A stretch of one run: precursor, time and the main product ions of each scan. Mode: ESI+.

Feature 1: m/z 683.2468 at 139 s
116.968 4
195.036 33
232.983 5
324.909 11
427.012 100
445.024 8
683.251 93

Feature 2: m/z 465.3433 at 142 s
155.011 4
173.020 3
292.301 19
293.304 100
310.310 11
311.315 60
345.210 12
391.281 16
422.273 3
447.308 64

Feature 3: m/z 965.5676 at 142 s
459.224 3
649.405 11
845.626 68
861.471 2
863.610 2
904.519 11
905.496 1
905.650 9
922.541 3
965.573 100

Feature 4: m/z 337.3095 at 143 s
279.092 3
295.193 15
296.198 100
314.210 11
319.192 2

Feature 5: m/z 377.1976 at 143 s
295.195 100
313.206 10
336.221 7

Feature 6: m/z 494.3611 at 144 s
181.027 3
184.071 4
195.037 5
240.098 4
295.191 4
393.140 4
393.266 3
453.185 74
471.197 12
494.361 100

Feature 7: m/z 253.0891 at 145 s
59.064 47
88.938 3
114.953 4
116.969 83
134.979 8
152.988 3
195.036 100
253.089 6

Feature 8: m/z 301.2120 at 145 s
62.062 11
132.935 1
189.007 2
255.103 3
260.072 3
283.293 2
284.269 6
301.214 100

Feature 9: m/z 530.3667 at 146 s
104.108 5
232.983 24
250.992 3
341.298 4
347.316 3
427.277 4
471.305 51
489.223 100
507.238 3
528.712 3

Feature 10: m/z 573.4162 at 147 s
195.034 5
453.183 16
471.191 4
513.218 11
514.298 2
541.799 2
555.358 5
555.379 2
571.518 2
573.419 100

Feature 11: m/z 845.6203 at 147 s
546.346 3
588.186 2
651.343 2
651.434 6
785.405 6
785.440 5
785.467 2
827.498 2
827.543 3
845.622 100

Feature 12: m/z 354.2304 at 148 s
148.892 5
175.145 5
195.038 4
232.981 6
271.944 14
295.195 100
295.214 14
296.201 5
313.211 2
336.215 24

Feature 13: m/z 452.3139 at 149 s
258.276 1
280.298 29
298.311 14
310.172 2
378.279 4
409.274 1
411.169 1
434.301 12
452.314 100

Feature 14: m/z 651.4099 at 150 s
104.107 21
184.074 100
185.085 23
506.299 39
554.329 51
554.353 30
562.304 17
633.308 44
633.414 35
634.310 26

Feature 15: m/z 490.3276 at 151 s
318.315 11
336.327 14
336.347 1
416.300 4
429.202 1
472.324 10
490.331 100

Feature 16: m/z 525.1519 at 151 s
86.097 6
104.109 14
124.999 14
184.073 100
185.077 11
258.112 5
447.293 7
506.362 48
507.365 21
522.710 6

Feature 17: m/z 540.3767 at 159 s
59.063 21
341.306 36
372.231 25
464.316 11
480.219 11
482.323 39
482.345 16
522.286 6
523.421 14
540.378 100

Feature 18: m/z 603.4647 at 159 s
321.211 100
339.221 8
542.229 3
603.465 70

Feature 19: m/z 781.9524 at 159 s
104.106 1
321.208 8
510.763 2
524.378 6
595.135 3
691.347 1
720.906 39
751.428 23
751.467 4
781.958 100

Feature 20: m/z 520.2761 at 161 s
133.084 5
161.964 6
192.958 8
459.220 62
477.224 22
477.248 6
479.198 56
479.238 10
497.209 10
520.280 100

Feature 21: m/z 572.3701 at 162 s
104.108 7
178.123 3
367.325 8
513.293 56
536.261 2
572.368 100

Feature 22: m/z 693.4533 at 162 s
659.292 100
675.400 10
693.450 93

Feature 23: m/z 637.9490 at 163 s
147.116 2
239.047 2
337.024 23
393.086 17
469.118 11
525.180 41
526.187 3
581.243 100
582.249 11

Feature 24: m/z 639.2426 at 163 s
337.023 7
338.027 6
339.029 4
394.089 6
395.092 6
471.123 5
526.184 15
527.186 27
582.246 31
583.250 100

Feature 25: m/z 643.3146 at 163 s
337.026 7
339.032 5
394.089 7
395.091 6
470.130 6
526.193 7
527.189 22
582.243 11
583.250 54
643.308 100

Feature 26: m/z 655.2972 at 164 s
337.024 4
393.087 4
394.090 4
470.121 3
525.181 8
526.184 15
581.244 16
582.247 46
637.306 9
638.309 100

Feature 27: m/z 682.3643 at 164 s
337.023 1
393.086 1
525.180 3
581.241 14
637.302 26
680.197 1
682.363 100

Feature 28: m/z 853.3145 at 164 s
195.036 11
217.018 36
581.245 6
637.310 5
659.290 58
793.229 4
814.426 4
822.907 2
822.936 4
853.317 100

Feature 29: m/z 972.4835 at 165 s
525.180 3
581.243 19
637.305 100
654.331 27
972.485 15

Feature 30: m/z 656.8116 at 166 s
394.091 2
526.186 4
527.189 10
581.244 7
582.248 10
583.250 42
637.304 16
638.312 3
639.313 100
656.812 2

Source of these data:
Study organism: Homo sapiens/Rattus norvegicus
Method: QTOF positive mode
Data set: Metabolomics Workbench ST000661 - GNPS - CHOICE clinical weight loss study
